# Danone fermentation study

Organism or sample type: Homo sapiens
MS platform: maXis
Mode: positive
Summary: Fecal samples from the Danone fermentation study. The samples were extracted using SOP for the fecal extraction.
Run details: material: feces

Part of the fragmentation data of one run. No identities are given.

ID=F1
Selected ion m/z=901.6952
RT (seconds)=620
mz | Abundance
87.044 | 6
242.282 | 8
283.266 | 9
897.978 | 6
898.961 | 7
899.269 | 7
899.618 | 16
899.954 | 23
900.144 | 8
901.697 | 100
$$$$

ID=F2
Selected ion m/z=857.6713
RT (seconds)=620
mz | Abundance
87.042 | 7
196.169 | 9
496.328 | 5
803.227 | 7
853.592 | 7
853.737 | 6
854.584 | 14
855.609 | 7
855.643 | 9
857.669 | 100
$$$$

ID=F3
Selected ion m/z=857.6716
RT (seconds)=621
mz | Abundance
117.093 | 6
196.169 | 6
283.265 | 5
284.267 | 7
803.207 | 5
803.548 | 11
853.731 | 5
854.655 | 4
855.605 | 6
857.671 | 100
$$$$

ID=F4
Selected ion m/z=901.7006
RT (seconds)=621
mz | Abundance
284.268 | 6
879.086 | 7
897.753 | 5
898.927 | 5
899.109 | 5
899.276 | 5
899.626 | 28
899.958 | 14
900.174 | 5
901.698 | 100
$$$$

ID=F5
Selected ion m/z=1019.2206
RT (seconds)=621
mz | Abundance
87.043 | 6
995.185 | 4
996.181 | 3
1015.203 | 9
1015.724 | 8
1016.236 | 17
1016.728 | 14
1017.257 | 5
1017.682 | 61
1019.211 | 100
$$$$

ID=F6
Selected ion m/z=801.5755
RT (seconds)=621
mz | Abundance
87.044 | 36
262.252 | 19
273.186 | 16
287.189 | 20
409.264 | 18
447.297 | 22
467.307 | 26
679.462 | 17
799.909 | 26
801.576 | 100
$$$$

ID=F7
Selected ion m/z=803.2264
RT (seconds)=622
mz | Abundance
87.042 | 7
175.129 | 5
305.872 | 6
799.623 | 6
799.911 | 4
800.560 | 16
800.883 | 14
801.233 | 21
801.573 | 30
803.223 | 100
$$$$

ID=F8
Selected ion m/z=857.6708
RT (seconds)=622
mz | Abundance
87.044 | 5
196.172 | 7
283.263 | 6
284.263 | 4
802.877 | 7
803.227 | 5
836.701 | 4
853.628 | 7
854.609 | 6
857.669 | 100
$$$$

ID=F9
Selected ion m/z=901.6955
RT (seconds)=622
mz | Abundance
283.264 | 5
559.524 | 5
897.630 | 5
897.749 | 6
899.276 | 7
899.629 | 24
899.969 | 16
900.096 | 5
900.164 | 6
901.695 | 100
$$$$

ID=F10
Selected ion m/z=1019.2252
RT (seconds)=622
mz | Abundance
87.041 | 5
994.689 | 6
995.680 | 6
1015.202 | 6
1015.721 | 12
1016.228 | 17
1016.738 | 21
1017.236 | 11
1017.689 | 58
1019.211 | 100
$$$$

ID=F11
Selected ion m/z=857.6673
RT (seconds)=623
mz | Abundance
81.030 | 3
283.264 | 8
284.274 | 4
802.879 | 6
803.206 | 2
853.560 | 3
854.596 | 4
854.736 | 4
855.660 | 4
857.670 | 100
$$$$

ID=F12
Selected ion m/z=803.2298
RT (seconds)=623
mz | Abundance
87.043 | 5
679.464 | 4
737.498 | 5
795.543 | 5
800.550 | 9
800.625 | 4
800.888 | 8
801.235 | 14
801.568 | 22
803.223 | 100
$$$$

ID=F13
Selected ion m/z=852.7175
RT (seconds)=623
mz | Abundance
283.263 | 100
284.265 | 28
569.337 | 11
787.565 | 13
849.590 | 21
849.695 | 24
850.063 | 20
850.588 | 26
851.065 | 12
852.714 | 41
$$$$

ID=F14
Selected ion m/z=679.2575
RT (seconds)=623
mz | Abundance
337.104 | 51
338.112 | 13
365.136 | 100
366.140 | 28
495.264 | 16
607.389 | 10
608.390 | 9
663.455 | 24
664.449 | 12
677.409 | 31
$$$$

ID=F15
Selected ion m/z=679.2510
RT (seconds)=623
mz | Abundance
337.103 | 45
338.110 | 12
365.136 | 100
366.142 | 14
495.269 | 11
551.327 | 10
607.397 | 12
663.455 | 22
664.464 | 11
677.406 | 22
$$$$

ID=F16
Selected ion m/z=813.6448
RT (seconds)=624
mz | Abundance
283.257 | 5
284.272 | 5
379.744 | 3
809.693 | 9
810.088 | 4
810.557 | 3
810.712 | 3
811.653 | 6
812.047 | 8
813.642 | 100
$$$$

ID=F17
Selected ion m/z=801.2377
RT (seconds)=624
mz | Abundance
87.042 | 36
175.131 | 48
389.254 | 35
496.834 | 36
679.467 | 37
738.492 | 40
796.559 | 41
797.581 | 39
799.617 | 60
801.228 | 100
$$$$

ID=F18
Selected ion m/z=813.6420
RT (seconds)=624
mz | Abundance
87.043 | 5
153.137 | 5
283.269 | 3
531.420 | 3
809.690 | 5
811.310 | 4
811.518 | 5
811.594 | 8
812.065 | 5
813.640 | 100
$$$$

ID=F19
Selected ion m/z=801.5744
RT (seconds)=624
mz | Abundance
87.042 | 17
447.286 | 27
496.326 | 27
738.509 | 18
795.546 | 17
797.553 | 19
799.229 | 16
799.520 | 17
799.580 | 32
801.575 | 100
$$$$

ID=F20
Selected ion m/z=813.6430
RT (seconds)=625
mz | Abundance
283.256 | 2
809.561 | 2
809.692 | 3
810.582 | 3
810.686 | 5
811.569 | 2
811.642 | 3
811.885 | 4
812.061 | 7
813.642 | 100
$$$$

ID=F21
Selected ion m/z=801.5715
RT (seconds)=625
mz | Abundance
157.121 | 22
175.133 | 24
438.289 | 20
447.291 | 30
525.339 | 21
670.450 | 18
795.537 | 17
796.546 | 19
799.577 | 27
801.573 | 100
$$$$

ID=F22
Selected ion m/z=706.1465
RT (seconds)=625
mz | Abundance
337.105 | 6
365.137 | 100
366.141 | 19
447.277 | 6
686.795 | 6
702.489 | 7
703.816 | 8
704.164 | 8
704.477 | 8
706.140 | 51
$$$$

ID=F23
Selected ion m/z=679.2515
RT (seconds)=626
mz | Abundance
337.104 | 54
338.110 | 10
365.136 | 100
366.138 | 21
367.138 | 5
495.270 | 5
552.328 | 6
607.394 | 8
663.455 | 10
677.405 | 21
$$$$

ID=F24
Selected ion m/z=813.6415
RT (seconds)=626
mz | Abundance
153.136 | 2
175.132 | 3
283.263 | 3
284.265 | 6
809.684 | 3
810.511 | 2
810.679 | 2
811.610 | 5
812.064 | 3
813.643 | 100
$$$$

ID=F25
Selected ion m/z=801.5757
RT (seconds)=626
mz | Abundance
87.042 | 89
175.126 | 55
409.268 | 98
438.294 | 64
564.384 | 63
621.418 | 58
737.510 | 64
795.545 | 61
799.581 | 100
799.635 | 58
$$$$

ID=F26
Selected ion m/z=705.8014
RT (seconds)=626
mz | Abundance
87.042 | 18
117.090 | 10
145.083 | 6
359.208 | 5
365.137 | 100
366.141 | 26
687.132 | 7
702.546 | 5
704.149 | 16
705.805 | 54
$$$$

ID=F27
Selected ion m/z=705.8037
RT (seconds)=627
mz | Abundance
117.090 | 13
175.133 | 11
305.869 | 9
365.134 | 100
366.135 | 18
702.498 | 9
702.543 | 8
703.826 | 12
704.155 | 21
705.802 | 90
$$$$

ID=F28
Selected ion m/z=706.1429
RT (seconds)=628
mz | Abundance
87.044 | 23
186.126 | 8
244.166 | 7
365.136 | 76
366.136 | 11
554.367 | 6
703.814 | 16
704.153 | 13
704.487 | 20
706.145 | 100
$$$$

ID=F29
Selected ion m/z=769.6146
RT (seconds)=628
mz | Abundance
101.071 | 7
283.264 | 4
428.269 | 3
630.540 | 4
734.504 | 3
766.629 | 3
767.039 | 3
767.496 | 3
767.592 | 5
769.619 | 100
$$$$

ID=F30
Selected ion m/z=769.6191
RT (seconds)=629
mz | Abundance
81.030 | 3
101.070 | 4
284.263 | 3
559.517 | 5
766.603 | 3
766.665 | 2
767.549 | 5
767.605 | 6
767.704 | 3
769.617 | 100
$$$$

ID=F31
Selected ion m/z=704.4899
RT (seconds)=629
mz | Abundance
87.043 | 22
99.082 | 18
117.091 | 22
186.128 | 12
226.950 | 10
233.173 | 13
365.135 | 100
366.142 | 24
702.555 | 11
704.491 | 37
$$$$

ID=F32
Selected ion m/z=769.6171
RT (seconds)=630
mz | Abundance
101.068 | 3
145.099 | 2
283.267 | 5
284.267 | 2
765.514 | 2
766.530 | 2
766.875 | 2
767.530 | 4
767.596 | 3
769.615 | 100
$$$$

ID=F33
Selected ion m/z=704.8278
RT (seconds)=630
mz | Abundance
81.029 | 26
87.043 | 22
117.090 | 26
175.132 | 16
186.123 | 13
200.120 | 16
203.130 | 12
302.713 | 15
365.136 | 100
366.140 | 15
$$$$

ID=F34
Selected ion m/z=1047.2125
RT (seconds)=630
mz | Abundance
81.032 | 5
87.043 | 5
203.129 | 4
1024.200 | 7
1024.729 | 6
1043.275 | 3
1044.224 | 17
1044.737 | 21
1045.235 | 12
1047.210 | 100
$$$$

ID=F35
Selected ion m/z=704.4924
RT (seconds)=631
mz | Abundance
87.044 | 46
117.090 | 19
203.128 | 13
229.142 | 12
267.178 | 15
365.134 | 100
366.137 | 12
701.408 | 16
701.538 | 17
704.485 | 52
$$$$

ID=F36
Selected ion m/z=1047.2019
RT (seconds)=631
mz | Abundance
87.041 | 10
203.125 | 3
1023.705 | 3
1024.194 | 4
1024.705 | 6
1044.232 | 16
1044.731 | 12
1045.113 | 2
1045.244 | 15
1047.204 | 100
$$$$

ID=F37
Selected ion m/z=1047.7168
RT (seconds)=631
mz | Abundance
87.043 | 12
1023.703 | 8
1024.218 | 5
1024.693 | 4
1044.225 | 23
1044.644 | 3
1044.733 | 23
1045.240 | 27
1045.745 | 13
1047.714 | 100
$$$$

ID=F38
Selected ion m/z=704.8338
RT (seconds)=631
mz | Abundance
87.043 | 18
117.090 | 15
175.132 | 14
186.123 | 9
233.177 | 7
287.182 | 8
365.137 | 100
366.138 | 12
389.250 | 7
704.837 | 20
$$$$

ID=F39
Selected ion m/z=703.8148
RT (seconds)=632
mz | Abundance
81.031 | 20
87.042 | 48
200.120 | 15
233.178 | 16
257.160 | 13
273.188 | 15
365.138 | 100
366.141 | 23
700.479 | 19
703.823 | 26
$$$$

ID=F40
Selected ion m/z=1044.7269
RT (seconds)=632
mz | Abundance
87.043 | 41
117.090 | 20
200.124 | 23
261.170 | 18
429.287 | 15
1023.687 | 28
1024.206 | 18
1024.696 | 40
1041.759 | 47
1044.727 | 100
$$$$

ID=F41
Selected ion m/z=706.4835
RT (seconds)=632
mz | Abundance
81.030 | 6
87.043 | 8
117.090 | 8
365.136 | 50
366.143 | 6
703.818 | 7
704.152 | 11
704.492 | 16
704.828 | 11
706.485 | 100
$$$$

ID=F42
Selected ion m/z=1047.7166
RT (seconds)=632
mz | Abundance
87.043 | 17
371.233 | 3
1024.206 | 4
1024.704 | 3
1044.138 | 5
1044.221 | 8
1044.732 | 25
1045.240 | 14
1045.753 | 11
1047.714 | 100
$$$$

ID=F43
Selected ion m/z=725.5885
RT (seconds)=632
mz | Abundance
87.042 | 4
685.436 | 100
686.439 | 38
687.448 | 16
705.466 | 6
706.146 | 6
706.482 | 4
722.511 | 6
723.585 | 5
725.589 | 71
$$$$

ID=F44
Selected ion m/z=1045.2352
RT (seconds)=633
mz | Abundance
87.044 | 100
341.195 | 22
998.673 | 19
1011.656 | 19
1023.691 | 44
1024.204 | 51
1024.688 | 21
1041.557 | 18
1042.237 | 23
1045.233 | 66
$$$$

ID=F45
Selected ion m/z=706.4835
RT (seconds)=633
mz | Abundance
81.031 | 5
87.043 | 6
117.091 | 6
365.137 | 25
366.143 | 5
703.819 | 6
704.154 | 10
704.495 | 10
704.832 | 7
706.486 | 100
$$$$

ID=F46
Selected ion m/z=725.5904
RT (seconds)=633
mz | Abundance
685.436 | 65
686.435 | 21
687.445 | 5
706.491 | 6
722.524 | 5
723.519 | 4
723.563 | 5
723.625 | 4
724.002 | 5
725.592 | 100
$$$$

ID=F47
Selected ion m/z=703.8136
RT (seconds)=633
mz | Abundance
81.031 | 14
87.042 | 20
117.091 | 26
175.135 | 13
247.829 | 15
325.223 | 21
365.137 | 100
699.971 | 19
700.474 | 16
703.813 | 15
$$$$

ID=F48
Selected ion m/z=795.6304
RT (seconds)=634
mz | Abundance
117.091 | 19
247.827 | 25
409.273 | 19
438.293 | 19
467.310 | 21
496.334 | 20
621.416 | 21
737.515 | 27
793.489 | 100
795.634 | 79
$$$$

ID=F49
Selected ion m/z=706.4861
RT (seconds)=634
mz | Abundance
87.043 | 6
117.090 | 8
244.166 | 5
365.136 | 38
366.138 | 6
703.813 | 8
704.148 | 9
704.490 | 7
704.830 | 10
706.485 | 100
$$$$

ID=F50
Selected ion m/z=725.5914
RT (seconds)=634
mz | Abundance
284.264 | 4
685.438 | 55
686.439 | 25
706.145 | 5
706.479 | 5
722.500 | 3
723.159 | 4
723.517 | 4
723.585 | 4
725.590 | 100
$$$$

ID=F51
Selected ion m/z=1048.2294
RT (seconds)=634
mz | Abundance
1023.702 | 7
1024.209 | 6
1024.715 | 6
1044.219 | 13
1044.731 | 12
1045.238 | 15
1045.739 | 13
1046.258 | 5
1046.707 | 85
1048.227 | 100
$$$$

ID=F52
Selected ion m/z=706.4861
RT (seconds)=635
mz | Abundance
117.089 | 6
175.134 | 4
186.123 | 3
247.828 | 3
365.135 | 31
366.139 | 6
704.159 | 5
704.487 | 12
704.827 | 8
706.484 | 100
$$$$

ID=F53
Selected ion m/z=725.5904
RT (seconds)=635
mz | Abundance
101.070 | 3
685.436 | 45
686.437 | 20
687.440 | 4
706.150 | 4
706.458 | 2
706.813 | 2
722.616 | 3
723.565 | 5
725.590 | 100
$$$$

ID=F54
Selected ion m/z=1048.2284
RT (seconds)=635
mz | Abundance
117.093 | 4
621.405 | 5
1023.689 | 5
1044.226 | 11
1044.729 | 17
1045.241 | 19
1045.743 | 14
1046.268 | 8
1046.708 | 57
1048.229 | 100
$$$$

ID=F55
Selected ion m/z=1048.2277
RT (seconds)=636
mz | Abundance
87.043 | 5
1024.208 | 6
1044.232 | 10
1044.741 | 10
1045.251 | 13
1045.762 | 9
1046.248 | 8
1046.622 | 6
1046.704 | 60
1048.227 | 100
$$$$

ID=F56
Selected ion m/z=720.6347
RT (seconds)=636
mz | Abundance
87.041 | 15
117.089 | 14
283.264 | 100
284.263 | 24
379.245 | 12
383.139 | 10
678.435 | 12
685.443 | 25
718.364 | 12
720.633 | 46
$$$$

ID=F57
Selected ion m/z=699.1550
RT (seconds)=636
mz | Abundance
87.043 | 100
117.091 | 68
175.135 | 41
196.136 | 37
306.207 | 54
344.905 | 35
505.342 | 36
661.455 | 34
695.982 | 51
696.643 | 40
$$$$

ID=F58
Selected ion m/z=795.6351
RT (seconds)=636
mz | Abundance
117.089 | 41
233.171 | 27
409.271 | 27
467.303 | 38
525.343 | 26
563.377 | 21
792.035 | 26
793.494 | 92
793.605 | 22
795.629 | 100
$$$$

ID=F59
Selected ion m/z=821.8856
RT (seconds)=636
mz | Abundance
115.073 | 12
771.514 | 13
802.890 | 33
803.215 | 31
803.555 | 24
818.570 | 19
819.664 | 12
819.895 | 14
820.233 | 31
821.887 | 100
$$$$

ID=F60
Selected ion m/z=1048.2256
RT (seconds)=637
mz | Abundance
87.044 | 10
563.383 | 3
1044.195 | 5
1044.249 | 5
1044.732 | 7
1045.245 | 19
1045.752 | 11
1046.251 | 13
1046.704 | 39
1048.231 | 100
$$$$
